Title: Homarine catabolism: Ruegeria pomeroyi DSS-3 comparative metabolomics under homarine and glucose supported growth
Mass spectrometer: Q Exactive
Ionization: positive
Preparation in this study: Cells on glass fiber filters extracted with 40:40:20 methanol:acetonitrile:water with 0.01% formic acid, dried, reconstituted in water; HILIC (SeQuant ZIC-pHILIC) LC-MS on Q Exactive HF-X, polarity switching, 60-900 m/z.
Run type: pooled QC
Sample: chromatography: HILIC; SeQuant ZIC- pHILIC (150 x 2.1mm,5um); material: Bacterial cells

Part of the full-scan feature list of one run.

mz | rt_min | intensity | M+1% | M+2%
167.107 | 1.98 | 5.1e4 | - | -
229.191 | 1.98 | 3.7e4 | - | -
236.113 | 1.98 | 2.7e4 | - | -
497.280 | 1.98 | 1.4e4 | - | -
296.170 | 2.00 | 9.9e4 | - | -
192.159 | 2.00 | 4.9e4 | - | -
185.117 | 2.00 | 2.8e4 | - | -
189.149 | 2.00 | 2.0e4 | - | -
256.175 | 2.01 | 7.5e4 | - | -
225.110 | 2.01 | 3.3e4 | - | -
212.033 | 2.01 | 1.5e4 | - | -
151.091 | 2.03 | 1.1e5 | - | -
116.107 | 2.03 | 4.7e4 | - | -
174.149 | 2.03 | 2.5e4 | - | -
229.107 | 2.03 | 2.3e4 | - | -
216.160 | 2.03 | 2.0e4 | - | -
150.085 | 2.03 | 1.9e4 | - | -
344.192 | 2.03 | 1.6e4 | - | -
338.144 | 2.03 | 1.5e4 | - | -
198.149 | 2.05 | 5.1e4 | - | -
371.327 | 2.05 | 1.8e4 | - | -
123.041 | 2.05 | 1.5e4 | - | -
367.332 | 2.05 | 1.4e4 | - | -
383.399 | 2.06 | 3.1e4 | - | -
61.049 | 2.06 | 2.3e4 | - | -
202.144 | 2.06 | 2.1e4 | - | -
238.165 | 2.06 | 2.1e4 | - | -
111.044 | 2.06 | 1.4e4 | - | -
213.159 | 2.06 | 1.4e4 | - | -
240.087 | 2.08 | 5.2e4 | - | -
152.128 | 2.08 | 3.5e4 | - | -
199.040 | 2.08 | 2.3e4 | - | -
244.227 | 2.08 | 1.7e4 | - | -
312.202 | 2.09 | 1.1e5 | 18 | -
246.206 | 2.09 | 9.4e4 | 15 | -
342.176 | 2.09 | 2.1e4 | - | -
445.165 | 2.09 | 1.6e4 | - | -
150.103 | 2.09 | 1.5e4 | - | -
157.084 | 2.09 | 1.4e4 | - | -
174.113 | 2.11 | 3.6e4 | - | -
164.084 | 2.11 | 3.0e4 | - | -
382.171 | 2.11 | 2.8e4 | - | -
189.139 | 2.11 | 2.1e4 | - | -
165.112 | 2.11 | 1.9e4 | - | -
184.097 | 2.11 | 1.7e4 | - | -
335.134 | 2.11 | 1.7e4 | - | -
246.134 | 2.11 | 1.4e4 | - | -
166.081 | 2.11 | 1.4e4 | - | -
177.112 | 2.13 | 1.2e5 | - | -
370.171 | 2.13 | 1.1e5 | - | -
89.060 | 2.13 | 8.0e4 | - | -
240.181 | 2.13 | 4.5e4 | - | -
96.081 | 2.13 | 3.9e4 | - | -
306.181 | 2.13 | 2.4e4 | - | -
262.144 | 2.13 | 1.7e4 | - | -
121.089 | 2.13 | 1.7e4 | - | -
226.217 | 2.13 | 1.6e4 | - | -
474.894 | 2.13 | 1.5e4 | - | -
130.086 | 2.14 | 1.2e5 | - | -
209.122 | 2.14 | 6.8e4 | - | -
290.160 | 2.14 | 2.3e4 | - | -
176.128 | 2.14 | 2.1e4 | - | -
151.123 | 2.14 | 2.0e4 | - | -
222.149 | 2.14 | 2.0e4 | - | -
280.165 | 2.14 | 1.8e4 | - | -
68.050 | 2.14 | 1.6e4 | - | -
284.134 | 2.16 | 1.3e5 | - | -
267.107 | 2.16 | 6.7e4 | - | -
312.165 | 2.16 | 6.6e4 | - | -
289.089 | 2.16 | 5.6e4 | - | -
283.139 | 2.16 | 3.5e4 | - | -
169.086 | 2.16 | 2.8e4 | - | -
115.123 | 2.16 | 1.7e4 | - | -
194.154 | 2.16 | 1.5e4 | - | -
181.127 | 2.17 | 4.3e4 | - | -
256.166 | 2.17 | 3.9e4 | - | -
136.103 | 2.17 | 3.6e4 | - | -
285.200 | 2.17 | 2.5e4 | - | -
358.207 | 2.17 | 1.9e4 | - | -
242.158 | 2.17 | 1.4e4 | - | -
140.011 | 2.17 | 1.4e4 | - | -
300.165 | 2.19 | 5.6e4 | - | -
181.026 | 2.19 | 3.8e4 | - | -
136.076 | 2.19 | 3.2e4 | - | -
277.095 | 2.19 | 3.1e4 | - | -
180.102 | 2.19 | 2.9e4 | - | -
281.123 | 2.19 | 2.5e4 | - | -
133.064 | 2.19 | 2.3e4 | - | -
229.155 | 2.19 | 2.2e4 | - | -
227.200 | 2.19 | 1.5e4 | - | -
350.326 | 2.19 | 1.4e4 | - | -
213.117 | 2.21 | 7.8e4 | - | -
126.055 | 2.21 | 7.6e4 | - | -
298.149 | 2.21 | 7.5e4 | - | -
133.076 | 2.21 | 4.3e4 | - | -
124.076 | 2.21 | 4.2e4 | - | -
227.175 | 2.21 | 3.5e4 | - | -
129.102 | 2.21 | 3.0e4 | - | -
315.158 | 2.21 | 2.3e4 | - | -
86.097 | 2.21 | 2.3e4 | - | -
139.087 | 2.21 | 2.0e4 | - | -
258.279 | 2.21 | 1.6e4 | - | -
191.091 | 2.22 | 6.0e4 | - | -
203.139 | 2.22 | 4.9e4 | - | -
217.107 | 2.22 | 4.3e4 | - | -
155.118 | 2.22 | 4.3e4 | - | -
286.149 | 2.22 | 3.9e4 | - | -
268.139 | 2.22 | 3.3e4 | - | -
316.197 | 2.22 | 3.3e4 | - | -
342.202 | 2.22 | 3.0e4 | - | -
155.107 | 2.22 | 2.7e4 | - | -
134.090 | 2.22 | 2.6e4 | - | -
165.139 | 2.22 | 2.3e4 | - | -
137.071 | 2.22 | 2.2e4 | - | -
262.124 | 2.22 | 2.2e4 | - | -
187.144 | 2.22 | 2.2e4 | - | -
228.098 | 2.22 | 2.2e4 | - | -
126.092 | 2.22 | 2.2e4 | - | -
257.100 | 2.22 | 2.1e4 | - | -
98.097 | 2.22 | 1.8e4 | - | -
184.133 | 2.22 | 1.7e4 | - | -
240.171 | 2.22 | 1.6e4 | - | -
146.118 | 2.22 | 1.5e4 | - | -
264.108 | 2.24 | 1.3e5 | - | -
188.128 | 2.24 | 9.1e4 | - | -
142.123 | 2.24 | 8.7e4 | - | -
99.045 | 2.24 | 8.5e4 | - | -
138.055 | 2.24 | 8.0e4 | - | -
90.056 | 2.24 | 7.9e4 | - | -
872.332 | 2.24 | 7.2e4 | 57 | -
152.071 | 2.24 | 7.2e4 | - | -
192.096 | 2.24 | 6.6e4 | - | -
156.102 | 2.24 | 5.5e4 | - | -
186.113 | 2.24 | 5.3e4 | - | -
450.248 | 2.24 | 5.1e4 | - | -
166.086 | 2.24 | 4.5e4 | - | -
359.243 | 2.24 | 4.5e4 | - | -
229.071 | 2.24 | 4.5e4 | - | -
204.123 | 2.24 | 4.4e4 | - | -
328.162 | 2.24 | 3.7e4 | - | -
279.134 | 2.24 | 3.6e4 | - | -
189.123 | 2.24 | 3.5e4 | - | -
228.123 | 2.24 | 3.2e4 | - | -
158.081 | 2.24 | 2.9e4 | - | -
144.102 | 2.24 | 2.9e4 | - | -
112.076 | 2.24 | 2.8e4 | - | -
142.086 | 2.24 | 2.7e4 | - | -
125.096 | 2.24 | 2.7e4 | - | -
200.128 | 2.24 | 2.6e4 | - | -
250.129 | 2.24 | 2.6e4 | - | -
316.285 | 2.24 | 2.4e4 | - | -
299.163 | 2.24 | 2.4e4 | - | -
160.097 | 2.24 | 2.3e4 | - | -
157.097 | 2.24 | 2.2e4 | - | -
120.081 | 2.24 | 2.2e4 | - | -
95.050 | 2.24 | 1.9e4 | - | -
245.139 | 2.24 | 1.9e4 | - | -
338.181 | 2.24 | 1.9e4 | - | -
211.108 | 2.24 | 1.9e4 | - | -
215.139 | 2.24 | 1.7e4 | - | -
231.123 | 2.24 | 1.7e4 | - | -
226.107 | 2.24 | 1.7e4 | - | -
233.112 | 2.24 | 1.6e4 | - | -
174.055 | 2.24 | 1.6e4 | - | -
115.076 | 2.24 | 1.5e4 | - | -
226.852 | 2.24 | 1.4e4 | - | -
87.045 | 2.24 | 1.4e4 | - | -
195.113 | 2.24 | 1.4e4 | - | -
155.082 | 2.24 | 1.4e4 | - | -
124.087 | 2.25 | 8.3e4 | - | -
172.097 | 2.25 | 6.8e4 | - | -
223.118 | 2.25 | 4.8e4 | - | -
445.183 | 2.25 | 3.5e4 | - | -
206.139 | 2.25 | 3.2e4 | - | -
82.066 | 2.25 | 2.7e4 | - | -
124.112 | 2.25 | 2.7e4 | - | -
205.107 | 2.25 | 2.5e4 | - | -
185.129 | 2.25 | 2.3e4 | - | -
131.118 | 2.25 | 1.9e4 | - | -
198.112 | 2.25 | 1.9e4 | - | -
244.118 | 2.25 | 1.6e4 | - | -
216.123 | 2.25 | 1.4e4 | - | -
225.207 | 2.27 | 1.2e5 | 16 | -
154.086 | 2.27 | 5.5e4 | - | -
257.150 | 2.27 | 2.1e4 | - | -
367.332 | 2.27 | 1.6e4 | - | -
230.175 | 2.28 | 1.6e4 | - | -
162.009 | 2.28 | 1.4e4 | - | -
127.073 | 2.30 | 6.5e4 | - | -
139.018 | 2.30 | 4.9e4 | - | -
176.139 | 2.30 | 2.5e4 | - | -
330.264 | 2.30 | 2.3e4 | - | -
155.034 | 2.30 | 1.9e4 | - | -
78.956 | 2.30 | 1.9e4 | - | -
230.248 | 2.32 | 7.0e4 | - | -
298.097 | 2.32 | 4.7e4 | - | -
329.280 | 2.32 | 3.1e4 | - | -
76.076 | 2.32 | 2.8e4 | - | -
89.108 | 2.32 | 2.3e4 | - | -
361.197 | 2.32 | 2.1e4 | - | -
